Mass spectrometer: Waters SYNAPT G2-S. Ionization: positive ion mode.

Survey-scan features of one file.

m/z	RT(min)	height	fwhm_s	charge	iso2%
263.236	9.24	4.0e2	45	-	-
313.214	9.32	1.6e3	25	-	-
305.245	9.32	1.1e3	20	-	-
399.213	9.32	7.9e2	17	-	-
307.224	9.32	6.3e2	32	-	-
561.360	9.32	5.3e2	25	-	-
359.107	9.32	5.1e2	28	-	-
160.097	9.32	4.5e2	68	-	-
497.309	9.32	4.0e2	20	-	-
707.483	9.32	3.8e2	28	-	-
365.103	9.32	3.5e2	24	-	-
487.358	9.38	1.2e3	28	-	-
623.374	9.38	1.1e3	20	-	-
236.167	9.38	9.5e2	93	-	-
427.208	9.38	6.1e2	15	-	-
622.464	9.38	6.0e2	28	-	-
284.813	9.38	5.3e2	50	-	-
577.245	9.38	3.8e2	97	-	-
120.081	9.38	3.6e2	80	-	-
665.298	9.38	3.2e2	136	-	-
709.324	9.38	2.3e2	24	-	-
385.291	9.46	1.6e3	33	1	-
491.296	9.46	1.1e3	15	-	-
684.199	9.46	1.0e3	20	-	-
449.197	9.46	9.2e2	37	-	-
156.042	9.46	5.4e2	162	-	-
374.302	9.46	5.4e2	20	-	-
350.251	9.46	5.2e2	37	-	-
333.151	9.46	5.1e2	153	-	-
533.217	9.46	4.5e2	85	-	-
242.848	9.46	4.0e2	37	-	-
686.197	9.46	3.8e2	28	-	-
184.889	9.51	1.7e3	85	-	-
389.206	9.51	1.6e3	15	-	-
443.333	9.51	1.5e3	28	-	-
166.084	9.51	1.4e3	132	-	-
445.167	9.51	1.1e3	20	-	-
705.137	9.51	5.9e2	37	-	-
398.240	9.51	5.7e2	105	-	-
501.375	9.51	5.6e2	17	-	-
136.049	9.51	3.9e2	65	-	-
118.065	9.51	3.8e2	129	-	-
181.096	9.51	3.2e2	28	-	-
343.176	9.51	3.0e2	32	-	-
101.965	9.51	2.2e2	25	-	-
705.126	9.57	9.3e2	37	-	-
706.130	9.57	8.0e2	33	-	-
707.126	9.57	7.7e2	37	-	-
220.111	9.57	6.3e2	113	-	-
315.182	9.57	6.0e2	28	-	-
215.087	9.57	4.8e2	17	-	-
152.022	9.57	4.2e2	121	-	-
489.195	9.57	4.1e2	41	-	-
157.084	9.57	3.6e2	112	-	-
175.098	9.57	3.3e2	112	-	-
362.762	9.57	2.6e2	52	-	-
378.736	9.57	2.0e2	53	-	-
200.863	9.65	1.6e3	60	-	-
301.075	9.65	1.5e3	140	1	-
360.243	9.65	1.1e3	76	-	-
531.383	9.65	6.5e2	33	-	-
320.863	9.65	5.3e2	68	-	-
151.098	9.65	4.8e2	52	-	-
141.066	9.65	3.9e2	68	-	-
540.799	9.65	2.7e2	48	-	-
384.846	9.65	2.5e2	25	-	-
185.115	9.71	8.1e2	96	-	-
207.110	9.71	7.9e2	93	-	-
337.103	9.71	6.9e2	68	-	-
515.353	9.71	6.3e2	16	-	-
462.858	9.71	4.9e2	24	-	-
152.081	9.71	4.5e2	84	-	-
316.761	9.71	4.4e2	60	-	-
241.177	9.71	4.4e2	52	-	-
514.872	9.71	4.3e2	25	-	-
347.131	9.71	3.9e2	144	-	-
685.203	9.71	3.5e2	53	-	-
229.105	9.71	3.5e2	168	-	-
377.178	9.71	3.4e2	53	-	-
174.102	9.71	3.3e2	163	-	-
168.114	9.71	3.2e2	163	-	-
187.126	9.79	1.6e3	106	-	-
427.303	9.79	1.1e3	16	-	-
405.172	9.79	1.0e3	120	-	-
224.029	9.79	6.4e2	89	-	-
383.277	9.79	6.3e2	25	-	-
252.877	9.79	5.7e2	73	-	-
300.788	9.79	5.2e2	40	-	-
285.131	9.79	4.2e2	84	-	-
637.249	9.79	3.7e2	25	-	-
195.121	9.79	3.7e2	25	-	-
185.889	9.79	3.7e2	52	-	-
631.275	9.79	2.8e2	56	-	-
725.296	9.79	2.7e2	37	-	-
190.108	9.79	2.6e2	52	-	-
171.100	9.85	1.8e3	140	-	-
201.073	9.85	1.2e3	156	-	-
394.872	9.85	9.3e2	28	-	-
271.188	9.85	7.8e2	96	-	-
268.850	9.85	7.6e2	56	-	-
353.266	9.85	6.3e2	20	-	-
336.837	9.85	5.9e2	65	-	-
239.089	9.85	5.1e2	85	-	-
247.166	9.85	4.9e2	89	-	-
174.083	9.85	4.7e2	61	-	-
285.204	9.85	4.5e2	88	-	-
441.296	9.85	4.3e2	57	-	-
121.040	9.85	3.6e2	97	-	-
420.884	9.85	3.3e2	96	-	-
167.119	9.85	3.1e2	40	-	-
150.977	9.85	2.7e2	107	-	-
558.095	9.85	2.6e2	33	-	-
631.114	9.85	2.4e2	48	-	-
307.188	9.85	2.2e2	25	-	-
216.837	9.93	1.1e3	71	-	-
213.146	9.93	9.0e2	149	-	-
368.776	9.93	6.0e2	60	-	-
215.090	9.93	5.8e2	123	-	-
284.824	9.93	5.2e2	43	-	-
151.123	9.93	5.1e2	28	-	-
472.812	9.93	3.7e2	48	-	-
153.114	9.93	3.2e2	20	-	-
352.101	9.93	2.8e2	59	-	-
126.077	9.93	2.3e2	28	-	-
114.066	9.98	1.3e3	129	-	-
817.665	9.98	3.8e2	28	-	-
818.765	9.98	3.7e2	40	-	-
137.071	9.98	3.7e2	108	-	-
259.113	9.98	3.6e2	56	-	-
287.145	9.98	3.0e2	92	-	-
653.285	9.98	2.9e2	25	-	-
406.173	9.98	2.3e2	68	-	-
149.071	9.98	2.2e2	56	-	-
327.382	9.98	2.2e2	25	-	-
384.747	9.98	2.1e2	25	-	-
289.124	10.04	1.1e3	36	-	-
261.131	10.04	1.0e3	89	-	-
377.211	10.04	1.0e3	23	-	-
150.103	10.04	1.0e3	232	-	-
215.088	10.04	5.0e2	31	-	-
135.092	10.04	4.1e2	104	-	-
104.071	10.04	3.8e2	92	-	-
368.423	10.04	3.0e2	23	-	-
404.823	10.04	2.5e2	48	-	-
391.154	10.04	2.3e2	35	-	-
338.107	10.04	1.8e2	23	-	-
230.143	10.12	9.7e2	125	-	-
271.151	10.12	8.0e2	89	-	-
229.068	10.12	5.3e2	140	-	-
245.136	10.12	4.8e2	88	-	-
304.300	10.12	4.5e2	115	-	-
489.192	10.12	3.7e2	84	-	-
151.087	10.12	3.5e2	72	-	-
114.092	10.12	3.3e2	155	-	-
218.835	10.12	2.8e2	36	-	-
370.869	10.12	2.6e2	43	-	-
175.123	10.12	2.4e2	92	-	-
284.294	10.18	1.8e3	20	-	-
557.092	10.18	4.3e2	84	-	-
465.172	10.18	4.0e2	68	-	-
181.113	10.18	4.0e2	67	-	-
258.279	10.18	4.0e2	124	-	-
505.166	10.18	3.9e2	76	-	-
203.129	10.18	3.1e2	53	-	-
656.791	10.18	3.1e2	128	-	-
159.092	10.18	2.9e2	84	-	-
313.163	10.18	2.8e2	68	-	-
100.076	10.18	2.4e2	69	-	-
206.878	10.18	2.1e2	33	-	-
427.338	10.26	1.2e3	21	-	-
182.058	10.26	1.0e3	204	-	-
245.099	10.26	1.0e3	145	-	-
383.312	10.26	6.1e2	28	-	-
232.810	10.26	5.9e2	56	-	-
303.105	10.26	5.3e2	152	-	-
846.700	10.26	4.4e2	72	-	-
149.108	10.26	4.1e2	239	-	-
135.003	10.26	3.8e2	109	-	-
498.899	10.26	3.7e2	48	-	-
637.243	10.26	3.4e2	49	-	-
259.081	10.26	2.8e2	31	-	-
126.067	10.26	2.7e2	48	-	-
177.102	10.26	2.6e2	44	-	-
199.181	10.31	1.2e3	176	-	-
566.887	10.31	3.3e2	115	-	-
352.896	10.31	3.3e2	80	-	-
366.238	10.31	3.1e2	31	-	-
572.831	10.31	2.9e2	44	-	-
175.085	10.31	2.7e2	49	-	-
634.874	10.31	2.5e2	23	-	-
138.103	10.39	1.4e3	159	-	-
362.925	10.39	1.3e3	100	-	-
164.118	10.39	7.3e2	15	-	-
141.102	10.39	4.2e2	95	-	-
190.097	10.39	4.0e2	112	-	-
400.218	10.39	3.6e2	53	-	-
139.099	10.39	3.5e2	24	-	-
740.753	10.39	3.0e2	103	-	-
562.792	10.39	3.0e2	51	-	-
166.134	10.39	2.7e2	143	-	-
361.245	10.39	2.6e2	44	-	-
349.183	10.39	2.5e2	52	-	-
429.318	10.39	1.7e2	33	-	-
243.120	10.45	8.8e2	235	-	-
382.315	10.45	5.7e2	104	-	-
587.249	10.45	4.1e2	36	-	-
187.094	10.45	4.0e2	69	-	-
218.140	10.45	3.3e2	33	-	-
461.140	10.45	3.2e2	199	-	-
801.689	10.45	2.3e2	31	-	-
438.857	10.45	1.8e2	33	-	-
174.128	10.51	1.2e3	240	-	-
331.207	10.51	6.9e2	56	-	-
301.162	10.51	6.7e2	61	-	-
582.862	10.51	6.1e2	119	-	-
188.119	10.51	3.3e2	172	-	-
532.846	10.51	3.2e2	24	-	-
121.076	10.51	3.2e2	64	-	-
362.150	10.51	3.2e2	69	-	-
147.093	10.51	3.1e2	41	-	-
172.152	10.51	3.0e2	56	-	-
414.269	10.59	8.5e2	88	-	-
233.078	10.59	7.8e2	81	-	-
136.022	10.59	6.8e2	28	-	-
546.819	10.59	4.5e2	80	-	-
172.098	10.59	3.2e2	31	-	-
179.064	10.64	1.1e3	243	-	-
216.127	10.64	5.0e2	92	-	-
227.126	10.64	4.1e2	88	-	-
153.102	10.64	2.9e2	33	-	-
255.158	10.64	2.6e2	36	-	-
672.765	10.64	2.4e2	28	-	-
360.360	10.64	2.3e2	40	-	-
565.233	10.64	1.7e2	24	-	-
553.379	10.72	1.6e3	20	-	-
176.118	10.72	6.9e2	156	-	-
373.219	10.72	3.2e2	28	-	-
167.079	10.72	2.9e2	31	-	-
290.074	10.78	7.4e2	92	-	-
318.124	10.78	5.2e2	99	-	-
165.138	10.78	3.3e2	28	-	-
251.048	10.78	2.4e2	31	-	-
130.159	10.78	2.2e2	44	-	-
804.647	10.78	2.0e2	43	-	-
189.139	10.78	2.0e2	56	-	-
367.152	10.86	6.4e2	31	-	-
138.092	10.86	3.7e2	39	-	-
750.788	10.86	3.6e2	24	-	-
383.127	10.86	3.6e2	24	-	-
274.096	10.86	2.7e2	56	-	-
329.156	10.86	2.5e2	33	-	-
588.806	10.86	2.3e2	33	-	-
724.783	10.86	2.3e2	52	-	-
363.105	10.86	2.1e2	44	-	-
126.092	10.92	2.6e2	23	-	-
498.899	10.92	2.4e2	62	-	-
386.842	10.92	2.1e2	43	-	-
399.099	10.92	2.1e2	16	-	-
206.165	10.92	1.5e2	20	-	-
610.191	10.97	4.7e2	36	-	-
380.896	10.97	3.0e2	67	-	-
155.118	10.97	2.3e2	33	-	-
227.160	10.97	2.2e2	28	-	-
164.129	10.97	2.2e2	43	-	-
317.049	10.97	2.1e2	36	-	-
832.675	10.97	1.8e2	36	-	-
145.985	10.97	1.5e2	35	-	-
718.834	11.05	5.7e2	41	-	-
802.797	11.05	4.1e2	72	-	-
786.821	11.05	3.3e2	48	-	-
134.073	11.05	2.9e2	31	-	-
136.048	11.05	2.9e2	48	-	-
251.045	11.05	2.0e2	43	-	-
705.133	11.05	1.8e2	59	-	-
448.885	11.05	1.8e2	36	-	-
734.805	11.11	5.9e2	104	-	-
305.155	11.11	4.3e2	125	-	-
818.670	11.11	3.6e2	87	-	-
396.871	11.11	3.4e2	112	-	-
140.082	11.11	2.8e2	41	-	-
206.129	11.11	2.7e2	64	-	-
163.087	11.11	2.0e2	75	-	-
266.843	11.11	1.6e2	39	-	-
682.786	11.19	3.3e2	23	-	-
593.218	11.19	3.0e2	80	-	-
326.376	11.24	5.4e2	39	-	-
608.944	11.24	4.9e2	12	-	-
213.114	11.24	3.7e2	28	-	-
208.116	11.24	1.6e2	21	-	-
177.139	11.32	3.0e2	80	-	-
776.797	11.32	2.5e2	39	-	-
149.071	11.32	2.2e2	36	-	-
663.456	11.38	1.4e3	12	-	-
181.133	11.38	3.1e2	39	-	-
606.779	11.38	2.5e2	83	-	-
156.080	11.38	2.3e2	59	-	-
181.108	11.38	2.3e2	23	-	-
352.101	11.38	2.1e2	28	-	-
221.074	11.38	2.0e2	28	-	-
230.247	11.44	5.8e2	204	-	-
163.123	11.44	3.4e2	115	-	-
587.250	11.44	3.2e2	33	-	-
380.900	11.44	2.4e2	79	-	-
195.121	11.44	2.2e2	64	-	-
121.039	11.44	1.9e2	20	-	-
329.190	11.44	1.8e2	44	-	-
171.063	11.44	1.8e2	52	-	-
262.180	11.44	1.8e2	28	-	-
357.146	11.52	1.0e3	39	-	-
257.136	11.52	1.0e3	223	-	-
389.095	11.52	5.9e2	32	-	-
201.111	11.52	5.4e2	108	-	-
177.103	11.52	3.2e2	39	-	-
110.060	11.52	3.1e2	44	-	-
343.172	11.52	2.3e2	36	-	-
824.711	11.52	2.3e2	21	-	-
172.098	11.52	2.1e2	39	-	-
441.109	11.52	2.0e2	32	-	-
373.120	11.57	1.0e3	51	1	-
485.302	11.57	4.9e2	23	-	-
164.107	11.57	3.6e2	56	-	-
266.840	11.57	2.7e2	36	-	-
205.145	11.57	2.6e2	79	-	-
400.215	11.57	2.4e2	51	-	-
160.096	11.57	2.3e2	47	-	-
465.167	11.57	2.2e2	28	-	-
832.689	11.65	3.6e2	95	-	-
637.244	11.65	2.9e2	80	-	-
681.270	11.65	2.7e2	47	-	-
350.267	11.65	2.5e2	52	-	-
181.096	11.65	2.3e2	16	-	-
111.092	11.71	1.1e3	223	-	-
276.870	11.71	4.4e2	24	-	-
698.770	11.71	4.0e2	103	-	-
259.095	11.71	3.3e2	36	-	-
190.109	11.71	2.2e2	59	-	-
301.138	11.79	3.1e2	31	-	-
286.952	11.79	3.0e2	56	-	-
818.676	11.79	2.7e2	24	-	-
779.148	11.84	9.1e2	16	1	55
109.076	11.84	9.0e2	264	-	-
377.214	11.84	4.2e2	52	-	-
274.100	11.84	4.0e2	52	-	-
147.091	11.84	4.0e2	123	-	-
789.620	11.84	2.5e2	20	-	-
353.077	11.84	2.2e2	52	-	-
232.145	11.84	2.0e2	20	-	-
470.800	11.84	1.6e2	39	-	-
137.107	11.90	8.9e2	240	-	-
758.218	11.90	5.8e2	20	-	-
152.023	11.90	2.6e2	67	-	-
104.071	11.90	2.6e2	108	-	-
221.164	11.90	2.3e2	31	-	-
313.234	11.90	2.1e2	90	-	-
768.756	11.90	1.9e2	36	-	-
614.802	11.98	3.8e2	28	-	-
533.218	11.98	3.1e2	31	-	-
639.260	11.98	2.6e2	79	-	-
478.833	12.04	1.2e3	131	-	-
139.098	12.04	6.1e2	123	-	-
598.839	12.04	4.3e2	24	-	-
155.154	12.04	4.1e2	64	-	-
593.218	12.04	3.4e2	71	-	-
189.054	12.04	3.3e2	24	-	-
164.128	12.04	2.7e2	64	-	-
546.821	12.11	6.9e2	16	-	-
718.837	12.11	4.1e2	31	-	-
168.139	12.11	3.5e2	48	-	-
401.141	12.11	2.9e2	107	-	-
327.381	12.11	2.7e2	31	-	-
126.067	12.11	2.6e2	20	-	-
181.108	12.11	2.3e2	56	-	-
257.098	12.11	2.2e2	87	-	-
297.240	12.17	7.6e2	31	-	-
381.107	12.17	5.7e2	36	-	-
831.679	12.17	4.8e2	164	-	-
834.738	12.17	4.0e2	36	-	-
549.194	12.17	3.8e2	215	-	-
846.691	12.17	3.7e2	51	-	-
136.048	12.17	3.2e2	47	-	-
414.216	12.17	2.6e2	31	-	-
493.224	12.17	2.4e2	51	-	-
250.178	12.17	1.7e2	33	-	-
181.135	12.17	1.7e2	44	-	-
363.104	12.17	1.6e2	49	-	-
167.118	12.25	5.0e2	88	-	-
166.109	12.25	4.3e2	123	-	-
174.083	12.25	3.7e2	39	-	-
152.107	12.25	3.6e2	41	-	-
258.280	12.25	3.6e2	64	-	-
124.075	12.25	2.8e2	143	-	-
550.623	12.25	2.8e2	44	-	-
175.123	12.25	2.5e2	67	-	-
126.092	12.25	2.4e2	59	-	-
205.107	12.25	2.3e2	75	-	-
153.066	12.25	2.2e2	52	-	-
182.191	12.25	2.1e2	51	-	-
178.160	12.25	1.8e2	31	-	-
227.156	12.25	1.6e2	24	-	-
208.112	12.25	1.4e2	23	-	-
